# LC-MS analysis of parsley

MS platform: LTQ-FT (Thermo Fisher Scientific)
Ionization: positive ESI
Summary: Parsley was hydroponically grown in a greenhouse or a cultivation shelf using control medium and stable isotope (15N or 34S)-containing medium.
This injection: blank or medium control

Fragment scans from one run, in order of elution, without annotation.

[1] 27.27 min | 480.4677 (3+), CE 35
productMz = { 197.7915, 287.1547, 352.3961, 421.2045, 437.0502, 450.2419, 452.8474, 461.7519, 462.8753, 498.8404 };
RelativeIntensity = { 490, 235, 267, 999, 504, 184, 220, 930, 824, 240 };

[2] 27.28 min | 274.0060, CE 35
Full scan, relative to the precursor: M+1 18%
productMz = { 122.9585, 163.1389, 191.2254, 211.1162, 215.1400, 231.0579, 232.9594, 246.0856, 255.2642, 256.1152 };
RelativeIntensity = { 217, 461, 209, 355, 230, 198, 999, 339, 159, 357 };

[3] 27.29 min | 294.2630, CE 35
productMz = { 248.9862 };
RelativeIntensity = { 999 };

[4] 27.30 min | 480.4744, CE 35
productMz = { 195.2253, 268.1686, 390.1414, 400.0690, 435.4019, 437.0765, 438.8074, 461.8145, 464.9165, 466.1321 };
RelativeIntensity = { 307, 216, 496, 252, 530, 490, 820, 999, 918, 621 };

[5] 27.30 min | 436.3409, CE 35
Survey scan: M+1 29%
productMz = { 391.2907, 392.0318, 418.8678, 419.7669 };
RelativeIntensity = { 362, 999, 40, 100 };

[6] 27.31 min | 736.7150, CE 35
productMz = { 673.0316, 675.0795, 695.7950, 701.0761 };
RelativeIntensity = { 470, 474, 999, 314 };

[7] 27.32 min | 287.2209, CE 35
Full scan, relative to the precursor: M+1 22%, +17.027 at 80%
productMz = { 160.9113, 174.8502, 187.1499, 199.1971, 222.9048, 225.0401, 245.9547, 269.2182, 270.7581, 271.9484 };
RelativeIntensity = { 180, 484, 169, 203, 363, 350, 160, 665, 999, 265 };

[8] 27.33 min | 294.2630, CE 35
productMz = { 249.0811 };
RelativeIntensity = { 999 };

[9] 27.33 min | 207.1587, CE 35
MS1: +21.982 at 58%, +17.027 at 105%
productMz = { 88.9704, 132.9769, 145.0621, 150.9851, 189.0632 };
RelativeIntensity = { 218, 585, 289, 999, 100 };

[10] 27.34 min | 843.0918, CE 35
productMz = { 756.8619, 820.4025 };
RelativeIntensity = { 999, 821 };

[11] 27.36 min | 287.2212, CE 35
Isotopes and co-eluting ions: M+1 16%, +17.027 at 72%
productMz = { 110.9818, 174.8576, 187.0308, 198.9510, 222.7875, 224.8689, 259.2528, 269.2171, 270.9302, 272.0320 };
RelativeIntensity = { 284, 305, 253, 276, 226, 705, 339, 835, 999, 450 };

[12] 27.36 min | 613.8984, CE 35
productMz = { 483.5840, 542.1882, 577.7253, 596.2017 };
RelativeIntensity = { 999, 401, 241, 226 };

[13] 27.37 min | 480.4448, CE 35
productMz = { 351.0838, 412.9652, 433.3091, 434.4458, 438.8485, 442.7931, 444.2900, 452.7680, 461.8879, 462.6756 };
RelativeIntensity = { 229, 511, 372, 617, 711, 279, 999, 163, 816, 738 };

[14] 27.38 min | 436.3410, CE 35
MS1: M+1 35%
productMz = { 391.9465 };
RelativeIntensity = { 999 };

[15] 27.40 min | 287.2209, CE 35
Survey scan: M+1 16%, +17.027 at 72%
productMz = { 125.0671, 174.9151, 188.9808, 199.1559, 222.9493, 224.8307, 245.9428, 269.2235, 270.1108, 270.9895 };
RelativeIntensity = { 384, 999, 349, 363, 465, 588, 325, 885, 446, 989 };

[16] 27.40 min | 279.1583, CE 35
productMz = { 148.9566, 167.0483, 204.8551, 221.1238, 261.2184 };
RelativeIntensity = { 324, 68, 999, 48, 150 };

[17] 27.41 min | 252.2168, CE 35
productMz = { 207.1620, 210.9566, 228.9508, 233.9470 };
RelativeIntensity = { 999, 340, 67, 339 };

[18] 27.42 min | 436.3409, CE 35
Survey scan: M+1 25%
productMz = { 278.8283, 391.3001, 392.1692, 395.7852 };
RelativeIntensity = { 49, 411, 999, 65 };

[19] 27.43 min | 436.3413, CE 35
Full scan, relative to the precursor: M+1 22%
productMz = { 148.9933, 390.4239, 391.0786 };
RelativeIntensity = { 45, 129, 999 };

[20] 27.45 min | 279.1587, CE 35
productMz = { 149.0322, 166.9170, 204.9621, 237.8018, 243.2218, 261.0508 };
RelativeIntensity = { 401, 79, 999, 322, 48, 187 };

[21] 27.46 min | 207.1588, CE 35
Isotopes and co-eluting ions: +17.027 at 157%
productMz = { 89.0025, 133.0025, 144.9942, 151.0827, 189.0638 };
RelativeIntensity = { 221, 519, 371, 999, 115 };

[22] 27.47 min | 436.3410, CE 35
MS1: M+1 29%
productMz = { 391.1115 };
RelativeIntensity = { 999 };

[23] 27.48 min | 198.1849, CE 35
productMz = { 69.0405, 80.9548, 82.8975, 92.9989, 94.9489, 96.9780, 106.9182, 111.0412, 121.0490, 127.9928 };
RelativeIntensity = { 384, 394, 999, 410, 360, 728, 561, 342, 467, 279 };

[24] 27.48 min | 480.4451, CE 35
productMz = { 191.0502, 320.7724, 398.9040, 421.2101, 438.4957, 462.1764, 464.2697 };
RelativeIntensity = { 498, 393, 410, 426, 999, 902, 313 };

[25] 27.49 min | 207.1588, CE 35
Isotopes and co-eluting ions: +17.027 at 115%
productMz = { 88.8681, 132.9677, 145.0855, 151.0509, 189.0620 };
RelativeIntensity = { 211, 645, 327, 999, 133 };

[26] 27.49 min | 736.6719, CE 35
productMz = { 577.7271, 683.4307, 690.1094, 716.7869, 718.4833, 719.3026 };
RelativeIntensity = { 999, 867, 752, 304, 827, 562 };

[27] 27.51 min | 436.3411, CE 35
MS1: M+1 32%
productMz = { 390.9456 };
RelativeIntensity = { 999 };

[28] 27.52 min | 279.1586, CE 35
productMz = { 148.9766, 167.0094, 204.7820, 223.1441, 233.0659, 237.8529, 260.9609 };
RelativeIntensity = { 221, 85, 999, 47, 57, 171, 87 };

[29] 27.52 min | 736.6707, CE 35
productMz = { 664.4315, 692.9169, 718.1992 };
RelativeIntensity = { 999, 563, 807 };

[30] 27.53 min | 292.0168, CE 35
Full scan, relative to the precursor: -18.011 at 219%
productMz = { 153.1088, 162.0073, 193.8143, 217.0728, 229.0536, 245.3071, 251.0107, 262.9863, 274.1014, 276.9647 };
RelativeIntensity = { 172, 121, 133, 341, 472, 454, 392, 187, 999, 514 };

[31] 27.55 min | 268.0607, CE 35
productMz = { 95.0734, 109.0696, 203.1713, 212.1565, 223.0188, 226.9116, 232.2313, 250.0225, 251.0361, 252.2209 };
RelativeIntensity = { 142, 181, 156, 211, 393, 602, 140, 999, 227, 329 };

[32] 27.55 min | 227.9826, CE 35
productMz = { 186.8590, 209.0977, 210.0611 };
RelativeIntensity = { 999, 106, 44 };

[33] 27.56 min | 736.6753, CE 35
productMz = { 672.1551, 689.2825, 718.4732 };
RelativeIntensity = { 986, 612, 999 };

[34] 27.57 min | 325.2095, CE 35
productMz = { 268.0710, 269.1961 };
RelativeIntensity = { 381, 999 };

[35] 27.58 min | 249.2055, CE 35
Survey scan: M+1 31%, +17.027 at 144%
productMz = { 114.8596, 117.0562, 172.9434, 174.9683, 231.0452 };
RelativeIntensity = { 285, 127, 999, 100, 154 };

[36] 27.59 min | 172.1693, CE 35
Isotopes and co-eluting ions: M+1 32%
productMz = { 87.9664, 88.9838, 90.0898, 102.0594, 115.9873, 128.9534, 148.9517, 154.0532, 154.9301, 163.0168 };
RelativeIntensity = { 145, 725, 391, 94, 999, 93, 152, 641, 381, 115 };

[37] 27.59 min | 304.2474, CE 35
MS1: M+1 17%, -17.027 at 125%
productMz = { 199.0725, 258.1243, 259.0135, 262.9337, 280.8981, 285.9973, 286.8138 };
RelativeIntensity = { 108, 48, 43, 299, 90, 214, 999 };

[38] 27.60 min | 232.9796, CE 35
productMz = { 191.7775, 209.7800, 217.9735 };
RelativeIntensity = { 999, 141, 139 };

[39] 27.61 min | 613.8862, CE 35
productMz = { 440.1267, 567.4595, 592.7654, 596.0424 };
RelativeIntensity = { 362, 331, 999, 678 };

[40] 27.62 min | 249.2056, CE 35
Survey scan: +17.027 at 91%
productMz = { 100.8822, 115.0250, 116.9325, 172.9896, 174.9928, 231.0023 };
RelativeIntensity = { 55, 230, 124, 999, 63, 146 };

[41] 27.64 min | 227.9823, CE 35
productMz = { 186.8372, 209.1054, 210.0108 };
RelativeIntensity = { 999, 61, 87 };

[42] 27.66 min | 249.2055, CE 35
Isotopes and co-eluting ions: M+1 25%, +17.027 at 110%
productMz = { 100.9188, 114.9596, 116.8359, 172.9891, 174.9520, 230.8839 };
RelativeIntensity = { 42, 339, 142, 999, 73, 118 };

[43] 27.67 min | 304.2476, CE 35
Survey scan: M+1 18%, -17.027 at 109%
productMz = { 199.1046, 240.8911, 258.2009, 259.0368, 262.8984, 269.2749, 280.8373, 286.0080, 286.7548, 287.7032 };
RelativeIntensity = { 153, 88, 60, 70, 504, 42, 77, 252, 999, 71 };

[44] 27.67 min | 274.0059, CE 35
productMz = { 149.1349, 177.0495, 198.8614, 203.0464, 217.2356, 229.0229, 232.9294, 255.1930, 255.9224, 256.9107 };
RelativeIntensity = { 806, 411, 161, 208, 344, 323, 999, 631, 982, 539 };

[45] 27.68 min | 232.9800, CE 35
productMz = { 191.8414, 209.7601, 217.9342 };
RelativeIntensity = { 999, 144, 142 };

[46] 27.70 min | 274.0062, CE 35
productMz = { 149.0782, 186.1530, 189.0152, 202.8150, 229.0394, 231.9469, 246.1014, 255.0847, 255.9364, 256.9698 };
RelativeIntensity = { 411, 452, 448, 613, 522, 999, 569, 783, 812, 766 };

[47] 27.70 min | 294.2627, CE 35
productMz = { 249.1182 };
RelativeIntensity = { 999 };

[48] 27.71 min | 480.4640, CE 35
productMz = { 312.0049, 384.8497, 435.0716, 436.1415, 437.7448, 445.1702, 462.2864 };
RelativeIntensity = { 290, 986, 652, 891, 483, 241, 999 };

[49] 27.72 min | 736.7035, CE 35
productMz = { 512.8171, 618.2817, 690.0989, 718.5894, 719.2806 };
RelativeIntensity = { 224, 999, 791, 419, 349 };

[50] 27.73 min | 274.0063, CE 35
productMz = { 147.1620, 177.1749, 188.9712, 217.0197, 232.2500, 232.9214, 245.1647, 254.8856, 256.2586, 257.1493 };
RelativeIntensity = { 250, 238, 312, 199, 247, 721, 205, 360, 999, 372 };

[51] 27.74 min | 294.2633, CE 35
productMz = { 249.0634 };
RelativeIntensity = { 999 };

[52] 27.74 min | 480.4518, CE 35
productMz = { 283.9974, 323.3676, 337.8934, 367.2564, 438.3017, 439.6949, 461.8065, 463.2708, 471.9409 };
RelativeIntensity = { 497, 343, 343, 326, 261, 618, 999, 760, 999 };

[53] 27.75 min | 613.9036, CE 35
productMz = { 267.0912, 507.4355, 577.7730, 578.3989, 596.0141 };
RelativeIntensity = { 241, 999, 241, 584, 167 };

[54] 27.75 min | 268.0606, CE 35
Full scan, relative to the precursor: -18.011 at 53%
productMz = { 123.0213, 133.1785, 211.9101, 222.9798, 226.8681, 249.2670, 250.1166, 251.1337, 252.0552, 253.8579 };
RelativeIntensity = { 94, 71, 180, 410, 465, 429, 999, 175, 78, 67 };

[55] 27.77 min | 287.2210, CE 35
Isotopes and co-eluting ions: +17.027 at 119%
productMz = { 174.9720, 187.1122, 188.8857, 199.0280, 223.0853, 224.0097, 224.8345, 269.1039, 270.3388, 271.0257 };
RelativeIntensity = { 621, 274, 369, 273, 442, 276, 433, 999, 328, 885 };

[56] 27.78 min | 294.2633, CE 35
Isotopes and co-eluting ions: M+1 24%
productMz = { 249.0394 };
RelativeIntensity = { 999 };

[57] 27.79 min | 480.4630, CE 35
productMz = { 387.0703, 433.9674, 439.3860, 462.2128, 463.8359 };
RelativeIntensity = { 98, 999, 233, 702, 405 };

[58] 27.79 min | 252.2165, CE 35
productMz = { 150.9725, 207.1197, 210.9722, 228.8785, 234.1306 };
RelativeIntensity = { 83, 999, 333, 64, 346 };

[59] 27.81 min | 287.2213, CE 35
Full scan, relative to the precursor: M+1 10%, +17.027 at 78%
productMz = { 160.9095, 174.9202, 199.1496, 222.9402, 224.7923, 245.0177, 245.9750, 269.2341, 270.1021, 271.0303 };
RelativeIntensity = { 231, 999, 250, 197, 568, 353, 485, 879, 241, 732 };

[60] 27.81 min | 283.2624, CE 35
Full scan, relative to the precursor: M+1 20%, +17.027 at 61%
productMz = { 95.0252, 109.0503, 120.9189, 135.1264, 137.0934, 149.0510, 163.0938, 247.2760, 265.2581, 267.0568 };
RelativeIntensity = { 204, 138, 72, 213, 71, 127, 97, 365, 999, 97 };

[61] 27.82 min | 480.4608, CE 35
productMz = { 354.1177, 374.7472, 388.3151, 390.0986, 424.7357, 432.8954, 434.0268, 439.0253, 461.8851, 463.5479 };
RelativeIntensity = { 243, 120, 123, 74, 286, 117, 479, 185, 999, 194 };

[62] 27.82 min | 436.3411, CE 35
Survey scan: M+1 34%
productMz = { 149.0576, 261.2245, 392.1811, 396.0528, 419.7115 };
RelativeIntensity = { 73, 54, 999, 150, 55 };

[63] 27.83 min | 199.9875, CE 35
productMz = { 158.9587, 183.0861 };
RelativeIntensity = { 999, 44 };

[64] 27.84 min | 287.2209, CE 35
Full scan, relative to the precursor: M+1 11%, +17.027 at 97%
productMz = { 124.9017, 197.0727, 198.8750, 222.8073, 224.9403, 227.1489, 245.0151, 246.0501, 269.1377, 270.8757 };
RelativeIntensity = { 91, 148, 241, 89, 431, 95, 203, 165, 999, 639 };

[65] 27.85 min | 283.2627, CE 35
productMz = { 95.0304, 108.9497, 121.0004, 123.1126, 135.0871, 149.0989, 199.1735, 247.3049, 265.1298, 267.0522 };
RelativeIntensity = { 247, 211, 132, 160, 215, 205, 78, 507, 999, 110 };

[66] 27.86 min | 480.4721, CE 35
productMz = { 233.2810, 372.8930, 400.9281, 420.1748, 424.9237, 436.1350, 439.0022, 452.9662, 460.6989, 462.8506 };
RelativeIntensity = { 723, 999, 518, 425, 847, 589, 519, 796, 657, 471 };

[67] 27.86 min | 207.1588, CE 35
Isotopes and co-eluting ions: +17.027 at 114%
productMz = { 88.9700, 132.9798, 145.1137, 151.0413, 189.0368 };
RelativeIntensity = { 215, 497, 228, 999, 88 };

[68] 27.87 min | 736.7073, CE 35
productMz = { 650.6956, 718.3073 };
RelativeIntensity = { 574, 999 };

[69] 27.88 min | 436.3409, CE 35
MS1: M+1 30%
productMz = { 390.4771, 391.1495 };
RelativeIntensity = { 155, 999 };

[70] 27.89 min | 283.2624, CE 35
productMz = { 95.0483, 109.0352, 121.1023, 135.0467, 149.0750, 163.0923, 165.1436, 241.1012, 247.2665, 265.1979 };
RelativeIntensity = { 147, 166, 80, 97, 144, 74, 68, 105, 336, 999 };

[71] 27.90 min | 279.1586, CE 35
productMz = { 148.9643, 166.9667, 201.0487, 204.8627, 221.1983, 238.0184, 261.2135 };
RelativeIntensity = { 274, 41, 48, 999, 55, 132, 195 };

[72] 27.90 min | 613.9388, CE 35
productMz = { 343.2966, 354.9741, 467.9912, 478.5581, 508.0407, 528.5260, 545.4719 };
RelativeIntensity = { 615, 830, 998, 385, 846, 323, 999 };

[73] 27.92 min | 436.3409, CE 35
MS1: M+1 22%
productMz = { 390.3872, 391.0074 };
RelativeIntensity = { 144, 999 };

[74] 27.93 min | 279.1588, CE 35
productMz = { 148.9723, 167.0038, 204.8797, 221.1849, 233.0099, 237.8552, 243.2657, 261.1494 };
RelativeIntensity = { 374, 131, 999, 47, 49, 238, 60, 146 };

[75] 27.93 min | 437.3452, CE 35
productMz = { 390.8516, 391.9857, 418.9499 };
RelativeIntensity = { 79, 999, 148 };

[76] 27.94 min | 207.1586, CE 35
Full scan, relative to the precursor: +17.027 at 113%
productMz = { 88.9111, 132.9792, 145.0052, 151.0487, 189.0211 };
RelativeIntensity = { 256, 448, 328, 999, 109 };

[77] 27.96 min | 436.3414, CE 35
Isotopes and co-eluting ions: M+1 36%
productMz = { 390.9344 };
RelativeIntensity = { 999 };

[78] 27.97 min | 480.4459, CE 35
productMz = { 261.2519, 413.2912, 434.1154, 438.8042, 452.8143, 456.8133, 462.1448, 464.8871 };
RelativeIntensity = { 311, 314, 493, 999, 584, 505, 388, 734 };

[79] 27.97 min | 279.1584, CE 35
productMz = { 149.0229, 166.9427, 204.7866, 237.7450, 261.0476 };
RelativeIntensity = { 284, 94, 999, 169, 127 };

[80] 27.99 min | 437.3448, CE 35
productMz = { 391.2712, 392.1104, 395.7340, 420.0409 };
RelativeIntensity = { 364, 999, 61, 57 };

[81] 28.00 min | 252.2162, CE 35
productMz = { 207.1392, 211.0472, 234.0123 };
RelativeIntensity = { 999, 271, 241 };

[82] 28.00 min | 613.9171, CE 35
productMz = { 527.8909, 571.1297, 572.3069, 595.5213, 598.9015, 604.4301 };
RelativeIntensity = { 116, 257, 174, 145, 173, 999 };

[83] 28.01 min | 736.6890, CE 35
productMz = { 486.2685, 610.8728, 690.8248 };
RelativeIntensity = { 839, 999, 432 };

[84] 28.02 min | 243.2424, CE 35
productMz = { 169.1514, 187.1996, 193.1987, 198.1722, 201.0476, 201.9277, 207.0128, 215.2235, 225.1413, 228.0939 };
RelativeIntensity = { 48, 42, 121, 999, 236, 115, 58, 54, 475, 48 };

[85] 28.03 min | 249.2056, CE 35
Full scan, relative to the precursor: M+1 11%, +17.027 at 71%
productMz = { 100.9283, 114.8735, 117.0246, 132.9418, 172.9236, 174.9374, 230.9897 };
RelativeIntensity = { 69, 336, 118, 41, 999, 79, 116 };

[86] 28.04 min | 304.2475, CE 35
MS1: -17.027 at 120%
productMz = { 199.0649, 240.9297, 257.9886, 258.8497, 262.9534, 280.7871, 286.1960, 286.8989, 287.8469 };
RelativeIntensity = { 177, 114, 52, 45, 301, 151, 617, 999, 41 };

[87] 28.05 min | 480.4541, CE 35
productMz = { 174.8990, 287.3454, 348.0195, 420.8936, 438.7373, 441.5365, 450.7550, 453.4746, 461.9247, 463.2415 };
RelativeIntensity = { 320, 178, 124, 197, 999, 178, 205, 485, 946, 100 };

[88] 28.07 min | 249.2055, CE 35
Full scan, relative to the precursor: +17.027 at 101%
productMz = { 100.8786, 114.9280, 116.9840, 172.9488, 174.9609, 230.9942 };
RelativeIntensity = { 64, 338, 98, 999, 69, 141 };

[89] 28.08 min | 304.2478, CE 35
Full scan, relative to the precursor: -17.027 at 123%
productMz = { 198.9214, 259.1618, 262.8774, 263.9299, 285.9850, 286.8764 };
RelativeIntensity = { 86, 69, 340, 78, 279, 999 };

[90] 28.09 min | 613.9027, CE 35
productMz = { 307.9988, 355.2279, 357.2188, 449.3438, 467.8814, 568.2181, 572.6062, 578.1539, 596.3970 };
RelativeIntensity = { 202, 787, 332, 697, 353, 713, 276, 391, 999 };

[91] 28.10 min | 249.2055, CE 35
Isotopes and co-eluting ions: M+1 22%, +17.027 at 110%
productMz = { 114.8757, 117.0094, 173.0103, 174.9898, 230.8920 };
RelativeIntensity = { 365, 123, 999, 81, 124 };

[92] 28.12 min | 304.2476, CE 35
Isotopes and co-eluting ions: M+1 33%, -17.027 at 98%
productMz = { 199.0788, 241.0237, 262.8882, 285.9872, 286.9950 };
RelativeIntensity = { 50, 74, 446, 452, 999 };

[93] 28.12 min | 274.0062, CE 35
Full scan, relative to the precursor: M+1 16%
productMz = { 120.9984, 149.0606, 162.9604, 173.0874, 175.2160, 201.0717, 232.9293, 252.9053, 255.1045, 256.1605 };
RelativeIntensity = { 226, 450, 549, 222, 434, 344, 999, 328, 735, 859 };

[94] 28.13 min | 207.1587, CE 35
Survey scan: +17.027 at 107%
productMz = { 88.9935, 132.9258, 145.1062, 151.0238, 189.0649 };
RelativeIntensity = { 197, 537, 280, 999, 85 };

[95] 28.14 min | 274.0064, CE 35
productMz = { 149.1204, 190.9912, 205.2303, 217.1120, 228.2124, 229.0696, 232.8899, 253.1827, 255.2477, 256.0897 };
RelativeIntensity = { 222, 223, 289, 823, 267, 348, 999, 321, 324, 709 };

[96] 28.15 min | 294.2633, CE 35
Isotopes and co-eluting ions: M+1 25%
productMz = { 249.0454 };
RelativeIntensity = { 999 };

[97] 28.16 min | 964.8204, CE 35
productMz = { 862.6988 };
RelativeIntensity = { 999 };

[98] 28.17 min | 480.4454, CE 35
productMz = { 194.0746, 315.0081, 362.9182, 395.0683, 398.9409, 435.0215, 459.4559, 462.3662, 463.3095, 463.9436 };
RelativeIntensity = { 176, 227, 487, 223, 458, 999, 595, 632, 423, 175 };

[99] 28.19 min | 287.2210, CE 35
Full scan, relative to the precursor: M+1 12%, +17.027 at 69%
productMz = { 121.1469, 124.9490, 174.9801, 199.0771, 222.8435, 224.8888, 245.8932, 269.1671, 271.0143, 273.1768 };
RelativeIntensity = { 173, 183, 450, 297, 320, 541, 476, 999, 369, 172 };

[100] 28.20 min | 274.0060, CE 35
productMz = { 150.0746, 163.1927, 189.1458, 190.1792, 203.0889, 215.0530, 229.1542, 232.8197, 255.9237, 257.0564 };
RelativeIntensity = { 196, 262, 163, 275, 216, 165, 155, 999, 640, 379 };

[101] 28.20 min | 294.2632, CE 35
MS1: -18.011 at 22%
productMz = { 249.1079 };
RelativeIntensity = { 999 };

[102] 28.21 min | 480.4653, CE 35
productMz = { 373.3651, 382.0994, 416.7302, 434.2238, 435.1837, 439.9569, 451.8527, 456.3955, 459.0180, 461.9403 };
RelativeIntensity = { 318, 153, 999, 465, 281, 184, 125, 684, 364, 258 };

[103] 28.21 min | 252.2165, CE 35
productMz = { 150.9543, 207.1852, 210.9174, 228.8744, 233.9930 };
RelativeIntensity = { 40, 999, 267, 122, 285 };

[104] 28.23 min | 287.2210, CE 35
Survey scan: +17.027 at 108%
productMz = { 123.0015, 174.8514, 199.1477, 222.9607, 225.1412, 231.2835, 269.2242, 270.0473, 270.9381, 272.9722 };
RelativeIntensity = { 218, 977, 384, 671, 888, 239, 999, 214, 743, 205 };

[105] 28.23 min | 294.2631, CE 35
productMz = { 248.9792 };
RelativeIntensity = { 999 };

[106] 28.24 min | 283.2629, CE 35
productMz = { 95.0643, 109.1023, 121.0176, 135.1023, 149.1027, 177.1202, 241.2627, 247.1889, 265.2622, 266.9383 };
RelativeIntensity = { 213, 172, 114, 212, 223, 80, 77, 530, 999, 84 };

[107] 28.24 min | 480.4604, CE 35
productMz = { 198.2394, 332.7455, 420.5000, 435.1914, 438.9114, 443.7869, 444.8378, 461.9375, 462.9867, 467.3481 };
RelativeIntensity = { 212, 259, 364, 228, 294, 270, 200, 999, 990, 333 };

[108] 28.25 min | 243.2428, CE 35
productMz = { 98.9943, 168.9790, 183.9713, 193.1783, 196.8689, 198.2223, 200.7957, 201.9382, 215.1475, 225.1429 };
RelativeIntensity = { 72, 60, 47, 189, 78, 999, 184, 87, 53, 707 };

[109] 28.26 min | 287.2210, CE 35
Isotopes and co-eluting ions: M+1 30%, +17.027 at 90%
productMz = { 163.0935, 174.9823, 199.0210, 222.9227, 224.9808, 242.1074, 245.9279, 251.2318, 269.0938, 270.9367 };
RelativeIntensity = { 314, 733, 434, 420, 747, 258, 291, 249, 999, 577 };

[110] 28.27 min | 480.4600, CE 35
productMz = { 175.9725, 194.1677, 392.2780, 419.0720, 421.0424, 422.2447, 434.8211, 462.8210, 463.5355 };
RelativeIntensity = { 286, 731, 242, 633, 263, 156, 773, 999, 134 };

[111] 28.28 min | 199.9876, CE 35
productMz = { 158.8839, 182.0247 };
RelativeIntensity = { 999, 47 };

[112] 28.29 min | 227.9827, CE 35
productMz = { 186.8359, 210.1396 };
RelativeIntensity = { 999, 82 };

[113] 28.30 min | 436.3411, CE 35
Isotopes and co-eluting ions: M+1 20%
productMz = { 278.9683, 390.3981, 391.0323 };
RelativeIntensity = { 50, 148, 999 };

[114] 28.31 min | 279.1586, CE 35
productMz = { 148.9455, 166.8359, 204.7917, 233.0259, 238.0751, 261.0188 };
RelativeIntensity = { 340, 51, 999, 67, 64, 157 };

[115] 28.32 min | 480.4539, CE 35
productMz = { 286.3384, 379.1729, 432.1561, 434.3599, 435.4835, 437.7665, 438.8098, 452.8116, 461.9697, 471.2254 };
RelativeIntensity = { 710, 537, 653, 999, 518, 422, 667, 333, 770, 839 };

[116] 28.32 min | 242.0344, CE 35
productMz = { 113.0157, 135.0649, 181.9258, 184.1819, 197.1294, 200.8121, 205.2099, 206.9819, 223.2742, 224.2700 };
RelativeIntensity = { 59, 73, 64, 57, 53, 999, 230, 76, 170, 330 };

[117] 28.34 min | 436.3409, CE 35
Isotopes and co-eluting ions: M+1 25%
productMz = { 390.4619, 391.0872 };
RelativeIntensity = { 111, 999 };

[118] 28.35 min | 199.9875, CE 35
productMz = { 158.9454 };
RelativeIntensity = { 999 };
